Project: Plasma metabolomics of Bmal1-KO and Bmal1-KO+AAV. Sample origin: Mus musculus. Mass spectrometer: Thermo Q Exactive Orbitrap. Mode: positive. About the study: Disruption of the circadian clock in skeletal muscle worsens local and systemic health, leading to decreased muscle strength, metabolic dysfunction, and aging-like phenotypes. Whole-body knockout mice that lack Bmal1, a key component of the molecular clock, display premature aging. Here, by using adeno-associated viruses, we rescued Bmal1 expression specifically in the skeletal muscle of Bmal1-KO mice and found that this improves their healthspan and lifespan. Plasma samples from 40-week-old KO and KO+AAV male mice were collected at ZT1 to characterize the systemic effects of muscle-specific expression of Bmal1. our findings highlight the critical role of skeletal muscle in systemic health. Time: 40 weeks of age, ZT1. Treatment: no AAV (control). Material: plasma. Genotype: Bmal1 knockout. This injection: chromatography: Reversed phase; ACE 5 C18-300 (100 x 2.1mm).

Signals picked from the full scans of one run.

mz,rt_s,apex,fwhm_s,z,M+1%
658.571,44,1.5e5,1,-,-
648.541,44,1.5e5,1,-,-
634.562,44,1.5e5,1,-,-
716.527,44,1.5e5,1,-,-
211.083,44,1.4e5,2,-,-
554.635,44,1.4e5,1,-,-
118.889,44,1.3e5,2,-,-
262.757,44,1.1e5,1,-,-
576.605,44,1.0e5,1,-,-
246.783,44,8.6e5,2,-,-
244.786,44,8.1e5,2,-,-
488.646,44,3.7e5,1,-,-
530.630,44,3.2e5,1,-,-
532.627,44,2.9e5,1,-,-
590.586,44,2.2e5,1,-,-
548.604,44,2.1e5,2,-,-
534.624,44,1.9e5,1,-,-
546.604,44,1.8e5,1,-,-
574.609,44,1.8e5,1,-,-
588.587,44,1.8e5,1,-,-
604.562,44,1.8e5,1,-,-
606.562,44,1.7e5,1,-,-
492.643,44,1.6e5,2,-,-
550.600,44,1.6e5,1,-,-
664.517,44,1.5e5,1,-,-
79.990,44,1.5e5,4,-,-
203.931,44,1.4e5,2,-,-
528.633,44,1.4e5,1,-,-
592.582,44,1.3e5,1,-,-
608.557,44,1.2e5,1,-,-
232.807,44,5.7e5,3,-,-
188.825,44,4.1e5,2,-,-
320.715,44,3.5e5,2,-,-
308.736,44,2.9e5,2,-,-
622.539,44,2.8e5,1,-,-
378.674,44,2.4e5,1,-,-
322.713,44,2.2e5,1,-,-
318.719,44,1.8e5,1,-,-
380.671,44,1.6e5,1,-,-
620.542,44,1.4e5,1,-,-
190.822,44,1.2e5,1,-,-
462.643,44,9.7e5,1,-,-
346.726,44,9.7e5,1,-,-
302.744,44,9.7e5,2,-,-
446.669,44,9.4e5,1,-,-
422.656,44,9.0e5,1,-,-
306.739,44,9.0e5,2,-,-
328.755,44,8.0e5,1,-,-
402.687,44,7.7e5,1,-,-
348.723,44,7.5e5,1,-,-
314.778,44,7.4e5,1,-,-
408.679,44,7.4e5,1,-,-
522.599,44,7.3e5,1,-,-
386.713,44,7.1e5,1,-,-
480.614,44,7.0e5,1,-,-
466.637,44,6.8e5,1,-,-
362.700,44,6.5e5,1,-,-
478.617,44,6.3e5,1,-,-
174.848,44,6.1e5,2,-,-
506.624,44,6.1e5,1,-,-
520.601,44,5.9e5,1,-,-
344.729,44,5.8e5,1,-,-
538.573,44,5.8e5,1,-,-
364.697,44,5.5e5,1,-,-
372.736,44,5.2e5,1,-,-
186.828,44,5.1e5,2,-,-
596.531,44,5.1e5,1,-,-
580.557,44,5.0e5,1,-,-
109.076,44,5.0e5,1,-,-
424.653,44,5.0e5,1,-,-
316.775,44,4.9e5,1,-,-
536.576,44,4.9e5,1,-,-
450.663,44,4.9e5,1,-,-
524.596,44,4.8e5,1,-,-
276.788,44,4.7e5,2,-,-
292.762,44,4.7e5,1,-,-
504.626,44,4.7e5,1,-,-
482.611,44,4.5e5,1,-,-
582.554,44,4.5e5,1,-,-
312.781,44,4.4e5,1,-,-
418.661,44,4.4e5,1,-,-
460.646,44,4.3e5,1,-,-
444.671,44,4.0e5,1,-,-
578.560,44,4.0e5,1,-,-
598.528,44,3.8e5,1,-,-
360.703,44,3.8e5,1,-,-
142.900,44,3.8e5,3,-,-
540.570,44,3.8e5,1,-,-
508.621,44,3.6e5,1,-,-
334.746,44,3.6e5,1,-,-
640.513,44,3.4e5,1,-,-
436.633,44,3.4e5,1,-,-
564.582,44,3.3e5,1,-,-
656.486,44,3.3e5,1,-,-
638.515,44,3.3e5,1,-,-
438.630,44,3.1e5,1,-,-
496.588,44,3.1e5,1,-,-
370.739,44,3.0e5,1,-,-
112.087,44,2.9e5,1,-,-
554.547,44,2.9e5,1,-,-
